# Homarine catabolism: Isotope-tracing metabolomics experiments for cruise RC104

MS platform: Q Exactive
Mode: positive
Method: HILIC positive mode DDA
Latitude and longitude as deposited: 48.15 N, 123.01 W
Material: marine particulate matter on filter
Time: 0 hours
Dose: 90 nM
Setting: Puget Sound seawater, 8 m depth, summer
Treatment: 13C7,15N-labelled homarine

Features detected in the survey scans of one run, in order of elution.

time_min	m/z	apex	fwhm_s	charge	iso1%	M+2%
14.57	141.0063	4.2e4	7	-	-	-
14.57	482.9644	4.1e4	17	-	-	-
14.57	396.9134	4.0e4	48	-	-	-
14.57	213.0983	3.8e4	48	-	-	-
14.57	339.3446	3.8e4	47	-	-	-
14.57	597.9582	3.4e4	19	-	-	-
14.57	585.8748	2.6e4	12	-	-	-
14.57	254.9724	2.4e4	7	-	-	-
14.57	281.9196	2.2e4	15	-	-	-
14.57	116.0707	2.2e4	11	-	-	-
14.57	136.0617	2.2e4	35	-	-	-
14.57	477.9049	1.9e4	35	-	-	-
14.57	274.2737	1.4e4	60	-	-	-
14.57	125.1073	1.4e4	85	-	-	-
14.57	234.1850	1.4e4	52	-	-	-
14.57	209.0476	1.4e4	13	-	-	-
14.57	343.2950	1.3e4	17	-	-	-
14.57	398.9101	1.2e4	29	-	-	-
14.57	370.9016	1.2e4	19	-	-	-
14.57	338.9237	1.2e4	9	-	-	-
14.57	103.0869	1.1e4	35	-	-	-
14.57	340.9439	1.0e4	44	-	-	-
14.57	150.0266	8.5e3	47	-	-	-
14.60	252.9641	4.6e4	23	-	-	-
14.60	880.4871	3.6e4	15	1	73	56
14.60	345.9884	3.6e4	17	-	-	-
14.60	650.4998	2.9e4	16	1	68	-
14.60	713.8863	2.6e4	15	-	-	-
14.60	220.9703	2.3e4	35	-	-	-
14.60	690.9703	2.0e4	12	-	-	-
14.60	236.0737	1.5e4	35	-	-	-
14.60	115.0602	1.5e4	24	-	-	-
14.60	409.9685	1.4e4	17	-	-	-
14.60	239.0180	1.3e4	35	-	-	-
14.60	132.6317	1.3e4	19	-	-	-
14.60	222.9674	1.2e4	31	-	-	-
14.60	513.8916	1.2e4	42	-	-	-
14.60	294.9915	1.1e4	17	-	-	-
14.60	600.8885	9.8e3	12	-	-	-
14.60	485.8951	8.5e3	13	-	-	-
14.62	161.9703	4.7e4	15	-	-	-
14.62	161.0589	4.4e4	20	-	-	-
14.62	826.8842	4.2e4	15	-	-	-
14.62	364.0140	3.6e4	15	-	-	-
14.62	699.9048	2.6e4	12	-	-	-
14.62	335.9639	2.6e4	24	-	-	-
14.62	219.9777	2.4e4	37	-	-	-
14.62	180.0728	2.2e4	9	-	-	-
14.62	263.9938	2.1e4	30	-	-	-
14.62	245.0203	2.0e4	26	-	-	-
14.62	276.0527	1.8e4	23	-	-	-
14.62	217.1068	1.7e4	25	-	-	-
14.62	409.9312	1.7e4	15	-	-	-
14.62	369.9546	1.7e4	27	-	-	-
14.62	251.9153	1.5e4	24	-	-	-
14.62	416.0789	1.3e4	39	-	-	-
14.62	579.8699	1.2e4	17	-	-	-
14.62	252.0129	1.2e4	19	-	-	-
14.62	222.9867	1.1e4	31	-	-	-
14.62	142.1226	8.1e3	35	-	-	-
14.64	483.8986	4.5e4	21	-	-	-
14.64	365.0193	4.2e4	12	-	-	-
14.64	469.9181	4.2e4	21	-	-	-
14.64	448.8987	4.2e4	13	-	-	-
14.64	220.0234	3.1e4	28	-	-	-
14.64	584.9116	2.3e4	19	-	-	-
14.64	179.0095	2.3e4	24	-	-	-
14.64	596.9933	2.2e4	11	-	-	-
14.64	577.9721	2.1e4	11	-	-	-
14.64	711.9890	2.0e4	8	-	-	-
14.64	814.9004	1.9e4	16	-	-	-
14.64	153.9569	1.8e4	23	-	-	-
14.64	210.0582	1.7e4	35	-	-	-
14.64	231.9937	1.5e4	13	-	-	-
14.64	874.4458	1.5e4	16	-	-	-
14.64	585.8619	1.4e4	29	-	-	-
14.64	823.4905	1.4e4	12	-	-	-
14.64	462.9785	1.4e4	12	-	-	-
14.64	535.5058	1.3e4	12	-	-	-
14.64	461.9272	1.3e4	32	-	-	-
14.64	464.8765	1.3e4	19	-	-	-
14.64	336.0012	1.3e4	24	-	-	-
14.64	296.9346	1.2e4	26	-	-	-
14.64	295.9876	1.1e4	13	-	-	-
14.64	235.9378	1.1e4	24	-	-	-
14.64	450.8953	9.5e3	26	-	-	-
14.64	678.8859	8.8e3	10	-	-	-
14.64	268.9506	8.4e3	19	-	-	-
14.64	587.8585	8.1e3	8	-	-	-
14.64	493.9565	7.8e3	17	-	-	-
14.64	238.9808	7.3e3	12	-	-	-
14.66	103.0506	5.0e4	31	-	-	-
14.66	310.9521	3.2e4	16	-	-	-
14.66	94.5440	2.9e4	27	-	-	-
14.66	766.4921	2.8e4	12	-	-	-
14.66	510.8460	2.2e4	32	-	-	-
14.66	69.0454	1.9e4	38	-	-	-
14.66	232.9991	1.9e4	16	-	-	-
14.66	83.0380	1.8e4	47	-	-	-
14.66	206.9903	1.7e4	34	-	-	-
14.66	700.8548	1.3e4	32	-	-	-
14.66	568.8353	9.2e3	27	-	-	-
14.66	483.9074	8.8e3	12	-	-	-
14.66	132.9994	8.6e3	17	-	-	-
14.66	103.5516	7.6e3	10	-	-	-
14.66	104.0306	7.0e3	12	-	-	-
14.66	101.0349	6.6e3	16	-	-	-
14.68	470.8808	3.7e4	44	-	-	-
14.68	511.8948	3.1e4	41	1	26	-
14.68	249.0181	3.1e4	20	-	-	-
14.68	395.9511	2.2e4	26	-	-	-
14.68	363.9599	2.1e4	61	-	-	-
14.68	609.8617	1.7e4	34	-	-	-
14.68	111.5410	1.6e4	24	-	-	-
14.68	472.8771	1.5e4	30	-	-	-
14.68	134.0319	1.5e4	20	-	-	-
14.68	279.9607	1.4e4	27	-	-	-
14.68	186.1851	1.3e4	94	-	-	-
14.68	205.9937	1.2e4	37	-	-	-
14.68	74.5311	1.2e4	40	-	-	-
14.68	160.0227	1.1e4	50	-	-	-
14.68	89.0602	1.1e4	29	-	-	-
14.68	355.3678	1.0e4	55	-	-	-
14.68	512.8420	8.7e3	10	-	-	-
14.68	354.9245	8.7e3	18	-	-	-
14.68	253.9482	8.4e3	12	-	-	-
14.68	270.9748	8.2e3	14	-	-	-
14.68	60.0673	7.0e3	14	-	-	-
14.70	264.0132	4.1e4	31	-	-	-
14.70	177.9479	3.3e4	34	-	-	-
14.70	179.9810	2.3e4	34	-	-	-
14.70	712.9520	2.2e4	21	-	-	-
14.70	195.9585	1.9e4	34	-	-	-
14.70	436.8784	1.6e4	50	-	-	-
14.70	178.1225	1.0e4	62	-	-	-
14.70	178.9970	9.9e3	19	-	-	-
14.70	759.4511	8.1e3	13	-	-	-
14.70	164.1280	8.0e3	79	-	-	-
14.70	163.9680	7.6e3	22	-	-	-
14.72	278.0115	2.1e4	23	-	-	-
14.72	280.9574	1.8e4	27	-	-	-
14.72	683.8291	9.6e3	20	-	-	-
14.72	167.0614	8.2e3	16	-	-	-
14.72	198.1276	8.1e3	33	-	-	-
14.74	374.9315	1.1e4	9	-	-	-
14.74	611.8588	9.2e3	16	-	-	-
14.77	99.5315	2.3e4	45	-	-	-
14.77	421.9015	2.3e4	45	-	-	-
14.77	91.5428	2.0e4	11	-	-	-
14.77	91.0547	1.5e4	104	-	-	-
14.77	486.8580	8.8e3	9	-	-	-
14.77	141.1385	7.4e3	16	-	-	-
14.79	422.8977	2.5e4	45	-	-	-
14.79	256.2631	1.5e4	82	-	-	-
14.79	183.1603	9.8e3	51	-	-	-
14.79	83.0391	9.2e3	18	-	-	-
14.79	197.9916	7.6e3	18	-	-	-
14.81	379.9374	1.9e4	34	-	-	-
14.81	98.9845	1.5e4	24	-	-	-
14.84	161.0960	2.0e4	200	-	-	-
14.84	584.8129	1.0e4	38	-	-	-
14.84	179.0636	7.0e3	28	-	-	-
14.86	386.9310	1.9e4	65	-	-	-
14.86	68.0501	9.7e3	118	-	-	-
14.86	112.0952	8.6e3	37	-	-	-
14.86	128.0706	7.5e3	8	-	-	-
14.86	243.2065	6.8e3	58	-	-	-
14.88	83.5364	1.8e4	27	-	-	-
14.88	130.0498	1.1e4	23	-	-	-
14.88	88.1125	9.7e3	35	-	-	-
14.88	138.0549	8.4e3	11	-	-	-
14.91	182.0331	2.5e4	18	-	-	-
14.91	145.0276	8.2e3	10	-	-	-
14.93	699.8067	1.0e4	25	-	-	-
14.93	142.1225	7.3e3	11	-	-	-
14.95	266.9765	1.2e4	30	-	-	-
14.95	109.1014	9.0e3	52	-	-	-
14.95	118.1227	7.6e3	8	-	-	-
14.95	486.8578	7.0e3	10	-	-	-
14.97	700.8693	1.6e4	30	-	-	-
14.97	199.1692	8.7e3	52	-	-	-
14.97	101.0349	8.1e3	58	-	-	-
14.99	220.1330	2.0e4	79	-	-	-
14.99	145.9853	6.9e3	23	-	-	-
15.02	472.8773	1.0e4	7	-	-	-
15.02	193.1334	7.6e3	22	-	-	-
15.02	499.8233	7.2e3	11	-	-	-
15.04	270.1478	2.0e4	9	-	-	-
15.04	299.9301	7.1e3	9	-	-	-
15.04	112.0872	6.6e3	11	-	-	-
15.07	338.9237	1.3e4	21	-	-	-
15.09	299.9808	3.9e4	65	-	-	-
15.09	304.9771	1.5e4	56	-	-	-
15.09	286.0007	1.5e4	63	-	-	-
15.09	516.8501	1.1e4	22	-	-	-
15.09	158.9860	8.9e3	165	-	-	-
15.09	127.0866	8.2e3	45	-	-	-
15.09	86.0799	6.7e3	38	-	-	-
15.11	400.9114	1.8e4	61	-	-	-
15.11	142.0479	1.5e4	24	-	-	-
